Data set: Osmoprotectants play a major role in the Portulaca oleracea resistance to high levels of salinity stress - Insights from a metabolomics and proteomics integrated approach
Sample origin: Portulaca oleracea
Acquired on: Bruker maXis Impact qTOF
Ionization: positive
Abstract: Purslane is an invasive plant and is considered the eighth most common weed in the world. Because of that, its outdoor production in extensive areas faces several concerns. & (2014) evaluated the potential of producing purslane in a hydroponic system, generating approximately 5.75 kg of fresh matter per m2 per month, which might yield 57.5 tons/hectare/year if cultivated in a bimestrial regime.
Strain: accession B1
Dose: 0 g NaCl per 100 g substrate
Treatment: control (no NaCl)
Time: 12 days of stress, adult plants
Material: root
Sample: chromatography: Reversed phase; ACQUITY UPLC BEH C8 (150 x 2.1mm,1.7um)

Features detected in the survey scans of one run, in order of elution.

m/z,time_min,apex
179.0,17.43,1.9e3
112.0,17.43,1.5e3
103.0,17.43,1.3e3
194.1,17.44,2.3e3
100.0,17.45,1.6e3
282.9,17.45,1.5e3
162.0,17.46,1.4e3
161.0,17.46,1.9e3
287.9,17.48,2.0e3
202.0,17.50,1.8e3
149.0,17.51,1.4e3
225.1,17.51,1.2e3
305.9,17.51,2.2e3
237.0,17.52,1.4e3
246.9,17.53,2.4e3
426.8,17.53,2.2e3
112.0,17.53,1.2e3
103.1,17.54,1.7e3
194.1,17.54,1.6e3
119.1,17.55,1.2e3
103.0,17.60,1.6e3
119.1,17.60,1.4e3
103.1,17.63,1.8e3
83.0,17.64,1.5e3
98.0,17.69,2.1e3
184.0,17.69,1.2e3
194.1,17.70,1.4e3
149.0,17.71,1.6e3
295.9,17.71,1.5e3
119.1,17.74,1.7e3
96.5,17.75,1.7e3
179.0,17.79,1.3e3
96.5,17.81,1.7e3
100.5,17.81,1.5e3
119.1,17.86,1.6e3
149.0,17.87,1.4e3
174.0,17.90,1.5e3
105.0,17.95,1.4e3
90.9,17.95,1.3e3
164.0,17.98,1.1e3
225.1,18.01,1.2e3
119.1,18.02,1.7e3
149.0,18.02,1.8e3
96.5,18.04,1.5e3
86.0,18.07,1.4e3
119.1,18.08,1.7e3
105.0,18.09,1.4e3
88.0,18.12,1.6e3
219.0,18.13,1.6e3
99.5,18.17,1.6e3
172.0,18.17,1.3e3
96.5,18.21,1.6e3
187.0,18.22,1.3e3
146.0,18.23,1.4e3
119.1,18.26,1.6e3
78.0,18.29,1.2e3
108.5,18.30,1.3e3
178.0,18.34,1.4e3
119.1,18.34,1.4e3
96.5,18.37,1.6e3
119.1,18.40,1.3e3
131.0,18.47,1.3e3
96.5,18.48,1.6e3
119.1,18.52,2.0e3
107.0,18.57,1.4e3
97.0,18.58,1.6e3
102.1,18.59,1.7e3
149.0,18.65,2.0e3
201.0,18.75,1.8e3
97.0,18.77,1.5e3
135.9,18.77,1.3e3
132.0,18.80,1.4e3
119.1,18.81,1.3e3
135.9,18.86,1.3e3
97.0,18.87,1.3e3
105.0,18.89,1.7e3
119.1,18.90,1.4e3
114.0,18.96,1.5e3
135.9,18.96,1.3e3
135.9,19.03,1.4e3
98.5,19.03,1.3e3
149.0,19.04,1.6e3
102.1,19.05,1.5e3
135.9,19.09,1.3e3
114.0,19.09,1.3e3
98.5,19.10,1.8e3
238.0,19.11,1.7e3
119.1,19.13,1.7e3
102.1,19.14,1.6e3
205.0,19.18,1.4e3
96.5,19.19,1.7e3
135.9,19.25,1.1e3
102.1,19.26,1.3e3
105.0,19.28,1.5e3
96.5,19.30,2.0e3
238.0,19.36,1.5e3
205.0,19.37,1.1e3
149.0,19.37,1.9e3
175.0,19.41,1.5e3
105.0,19.44,1.8e3
96.5,19.45,1.5e3
119.1,19.51,1.2e3
175.0,19.52,1.2e3
238.0,19.56,1.6e3
102.1,19.62,1.4e3
119.1,19.63,1.5e3
205.0,19.68,1.2e3
105.0,19.74,1.9e3
119.1,19.92,1.4e3
105.0,19.96,1.5e3
236.0,20.08,1.4e3
102.1,20.08,1.2e3
